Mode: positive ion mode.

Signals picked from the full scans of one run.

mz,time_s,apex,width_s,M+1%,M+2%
486.490,981,5.2e1,6,-,-
645.493,981,4.6e1,6,-,-
102.093,981,3.6e1,10,-,-
525.503,982,1.4e2,17,-,-
664.646,982,1.1e2,9,-,-
925.625,982,1.0e2,5,59,-
688.647,982,9.1e1,30,-,-
678.663,982,9.0e1,15,-,-
616.449,982,8.3e1,16,-,-
687.586,982,7.7e1,7,-,-
514.414,982,7.7e1,8,-,-
890.651,982,6.6e1,6,-,-
740.630,982,5.9e1,9,-,-
672.502,982,5.4e1,5,-,-
545.461,982,1.0e2,12,-,-
583.470,982,7.9e1,7,-,-
501.397,982,7.9e1,10,-,-
882.586,982,7.0e1,5,-,-
353.286,982,4.5e1,5,-,-
934.672,982,4.2e1,3,-,-
454.368,983,1.5e2,6,-,-
441.353,983,1.4e2,11,-,-
335.275,983,1.2e2,19,-,-
647.590,983,1.1e2,13,-,-
624.525,983,6.9e1,4,-,-
103.958,983,5.8e1,62,-,-
625.628,983,5.6e1,5,-,-
897.577,983,5.4e1,6,-,-
140.997,983,4.4e1,3,-,-
628.552,983,1.5e2,8,-,-
881.589,983,1.4e2,6,47,-
607.578,983,1.4e2,9,-,-
610.599,983,1.3e2,4,-,-
468.379,983,1.2e2,4,-,-
437.367,983,9.7e1,10,-,-
599.505,983,9.5e1,11,-,-
425.366,983,8.9e1,8,-,-
381.321,983,5.1e1,7,-,-
443.328,984,8.6e1,11,-,-
597.485,984,8.1e1,3,-,-
446.347,984,7.3e1,6,-,-
688.513,984,5.8e1,6,-,-
395.329,984,4.1e1,4,-,-
559.479,984,1.3e2,21,-,-
621.589,984,1.2e2,9,-,-
366.313,984,9.6e1,22,-,-
421.349,984,7.1e1,12,-,-
704.673,984,7.0e1,9,-,-
639.639,984,6.8e1,11,-,-
389.279,984,5.4e1,18,-,-
500.505,984,4.8e1,7,-,-
444.339,984,4.0e1,4,-,-
494.799,984,3.8e1,2,-,-
635.598,985,1.2e2,7,-,-
583.583,985,1.0e2,13,-,-
484.480,985,9.0e1,6,-,-
459.339,985,9.0e1,7,-,-
838.562,985,7.9e1,8,-,-
846.624,985,7.6e1,3,-,-
702.659,985,7.3e1,7,-,-
611.606,985,6.8e1,4,-,-
683.593,985,6.7e1,7,-,-
853.541,985,6.5e1,6,-,-
748.554,985,4.2e1,4,-,-
410.344,985,1.5e2,10,-,-
626.536,985,1.2e2,7,-,-
463.388,985,1.0e2,3,-,-
488.393,985,9.3e1,4,-,-
437.373,985,9.2e1,14,-,-
643.560,985,8.5e1,6,-,-
833.612,986,1.2e2,8,53,-
543.434,986,1.1e2,26,-,-
629.540,986,1.1e2,5,-,-
465.407,986,1.0e2,6,-,-
515.418,986,9.1e1,8,-,-
146.982,986,8.4e1,54,-,-
415.293,986,7.5e1,6,-,-
583.592,986,7.4e1,4,-,-
533.351,986,5.5e1,8,-,-
642.574,986,1.3e2,10,-,-
730.448,986,8.7e1,3,-,-
637.625,986,8.5e1,17,-,-
474.392,986,6.5e1,4,-,-
469.440,986,5.9e1,3,-,-
803.609,986,4.5e1,7,-,-
424.364,987,1.5e2,86,-,-
589.520,987,1.4e2,5,-,-
584.485,987,1.4e2,4,-,-
599.496,987,1.0e2,7,-,-
477.402,987,1.0e2,6,-,-
497.471,987,9.8e1,13,-,-
476.412,987,9.3e1,4,-,-
453.398,987,9.0e1,8,-,-
747.572,987,6.8e1,4,-,-
397.333,987,6.6e1,11,-,-
429.302,987,5.6e1,6,-,-
839.576,987,5.1e1,4,-,-
626.544,987,1.4e2,9,-,-
493.430,987,1.2e2,4,-,-
380.317,987,9.1e1,9,-,-
